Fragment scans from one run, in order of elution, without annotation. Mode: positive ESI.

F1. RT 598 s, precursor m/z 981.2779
mz,intensity
149.0442,258
167.0558,145
207.0361,189
221.0830,555
225.0432,306
239.0933,845
267.0013,141
281.0518,228
285.0113,163
295.1037,266
299.0617,999
301.0626,314
341.0225,171
344.9788,160
355.0699,518
356.0707,324
357.0659,188
359.0294,448
360.0280,212
361.0273,140
415.0361,250
429.0885,904
430.0878,490
431.0852,317
503.1078,774
504.1109,334
505.1088,156
981.2719,138

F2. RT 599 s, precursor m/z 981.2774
mz,intensity
147.0645,345
149.0430,647
167.0559,264
207.0306,237
221.0827,445
225.0419,961
226.0448,167
239.0948,849
240.0964,201
281.0532,325
285.0096,331
299.0606,999
300.0634,284
301.0602,222
344.9738,181
355.0700,530
356.0715,204
359.0307,540
360.0352,242
361.0247,168
415.0421,191
429.0863,863
430.0884,321
431.0879,245
503.1092,644
504.1133,360
505.1037,223
981.2840,189

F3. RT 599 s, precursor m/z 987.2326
mz,intensity
147.0614,80
150.0466,47
168.0580,38
225.0431,83
239.0949,156
240.0951,56
241.0911,48
273.1400,40
286.0097,54
287.0085,59
299.0613,136
300.0639,67
301.0607,54
355.0734,91
356.0816,60
357.0624,97
359.0195,38
369.1217,37
429.0920,64
430.1050,40
431.0869,70
432.0859,69
504.1080,49
506.1056,62
983.2832,54
984.2755,56
985.2328,999
987.2331,820

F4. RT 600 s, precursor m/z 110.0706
mz,intensity
109.0748,277
110.0417,13
110.0706,999

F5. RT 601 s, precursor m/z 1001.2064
mz,intensity
90.9721,7
158.9646,13
184.8865,19
186.8955,7
217.9487,10
226.9572,24
235.9608,15
282.9447,12
293.1465,7
317.8784,21
326.8082,8
362.9220,8
397.8674,10
408.9384,9
478.8412,7
556.8635,9
605.7957,7
626.8589,8
668.2259,8
823.8519,7
825.8394,8
827.7258,7
840.8934,9
866.7928,10
866.8499,11
912.6425,7
998.4499,8
1001.2094,999

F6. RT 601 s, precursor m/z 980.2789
mz,intensity
147.0655,223
149.0440,520
167.0554,333
221.0847,330
225.0427,548
239.0945,822
241.0925,114
266.9984,177
281.0517,240
285.0111,255
295.1051,209
299.0612,999
300.0623,259
326.9706,133
341.0174,130
355.0692,667
356.0707,190
357.0653,122
359.0278,441
360.0294,154
415.0385,127
429.0879,771
430.0883,192
431.0838,158
503.1068,726
504.1057,292
505.1039,210
980.2735,138

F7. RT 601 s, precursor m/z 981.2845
mz,intensity
147.0667,204
149.0448,432
167.0561,212
207.0348,158
221.0866,183
225.0438,487
239.0962,999
240.0979,225
281.0518,354
282.0534,192
283.0475,158
285.0152,208
299.0631,912
300.0654,305
301.0651,201
341.0201,190
355.0723,830
356.0749,158
357.0697,183
359.0304,594
415.0422,182
429.0906,979
430.0941,336
431.0885,150
503.1119,504
504.1106,258
505.1135,152
981.2922,173

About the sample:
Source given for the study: Homo sapiens
Instrument: maXis
Sample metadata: method: C18 reverse phase, positive ESI, maXis Impact HD; strain: Lactobacillus gasseri EX336960VC15; setting: anaerobic; medium: tryptic soy broth; extract: SPE, 100% methanol elution; material: culture supernatant
Title: HMP cultures full set
Repository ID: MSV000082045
